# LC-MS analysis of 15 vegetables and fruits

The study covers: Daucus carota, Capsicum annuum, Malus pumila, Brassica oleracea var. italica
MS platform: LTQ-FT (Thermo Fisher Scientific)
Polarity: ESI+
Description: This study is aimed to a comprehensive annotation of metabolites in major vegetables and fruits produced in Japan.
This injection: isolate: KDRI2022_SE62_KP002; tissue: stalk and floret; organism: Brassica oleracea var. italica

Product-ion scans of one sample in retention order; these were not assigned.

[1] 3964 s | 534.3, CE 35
184.1:44.2
258.0:2.8
452.4:2.7
476.4:2.9
498.3:9.4
516.4:100.0
525.2:2.8

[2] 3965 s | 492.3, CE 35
277.2:3.1
351.2:36.4
413.3:2.8
431.2:92.3
446.6:2.5
449.1:9.2
474.2:100.0

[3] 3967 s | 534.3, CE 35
184.0:51.7
258.1:2.1
476.3:4.1
498.3:9.8
511.1:2.4
516.3:100.0

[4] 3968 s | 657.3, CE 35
203.3:14.4
204.1:17.7
219.2:14.3
220.0:15.4
275.2:44.7
291.1:22.4
395.1:2.1
421.2:6.2
437.1:17.3
451.4:3.2
454.2:12.9
462.7:3.7
477.5:4.4
493.3:50.8
495.3:64.9
511.3:100.0
512.1:5.2
559.1:2.9
611.3:3.6
630.1:5.4
639.3:24.5
640.5:23.9
641.4:3.2
645.5:2.4
647.9:3.0

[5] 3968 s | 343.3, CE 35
240.2:100.0
325.2:40.0

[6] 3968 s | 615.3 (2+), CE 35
305.1:2.9
333.2:8.1
441.3:2.1
485.2:12.2
513.4:15.1
517.3:3.5
518.8:2.1
529.3:30.7
530.1:3.5
557.3:100.0
558.4:5.5
569.3:4.8
571.3:25.6
572.5:4.7
579.3:3.2
587.4:4.6
597.3:70.9
598.5:3.8

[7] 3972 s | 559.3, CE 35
505.4:10.6
523.4:73.5
540.7:13.0
541.3:100.0

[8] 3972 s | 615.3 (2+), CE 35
333.3:4.4
441.4:2.2
485.4:8.7
513.3:10.4
517.2:3.1
529.3:39.2
530.4:3.9
557.3:100.0
558.4:5.9
571.3:25.8
579.3:7.0
596.7:9.4
597.4:41.8
598.4:2.8

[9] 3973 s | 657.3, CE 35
203.0:10.9
204.1:41.5
219.1:17.0
220.1:16.2
231.2:2.0
275.1:71.1
276.3:3.1
291.2:46.4
292.2:4.7
375.3:3.4
404.6:2.7
421.5:3.5
437.2:11.7
438.2:3.0
454.4:4.0
455.3:3.9
477.4:4.5
492.3:2.2
493.4:64.3
494.7:3.2
495.3:61.8
496.3:2.2
511.3:100.0
512.8:2.2
521.4:4.0
559.2:2.2
565.4:2.8
576.2:2.2
577.4:2.3
621.5:8.5
631.0:2.1
634.7:3.4
638.4:5.7
639.3:34.4
640.4:23.2

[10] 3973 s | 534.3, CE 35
184.0:57.3
258.1:2.2
439.9:3.6
458.4:3.0
476.4:4.5
490.2:2.5
498.5:11.6
516.3:100.0

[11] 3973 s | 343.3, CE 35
240.2:100.0
307.2:2.2
325.3:54.0

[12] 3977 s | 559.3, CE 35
505.4:13.3
523.3:78.9
540.7:19.8
541.4:100.0
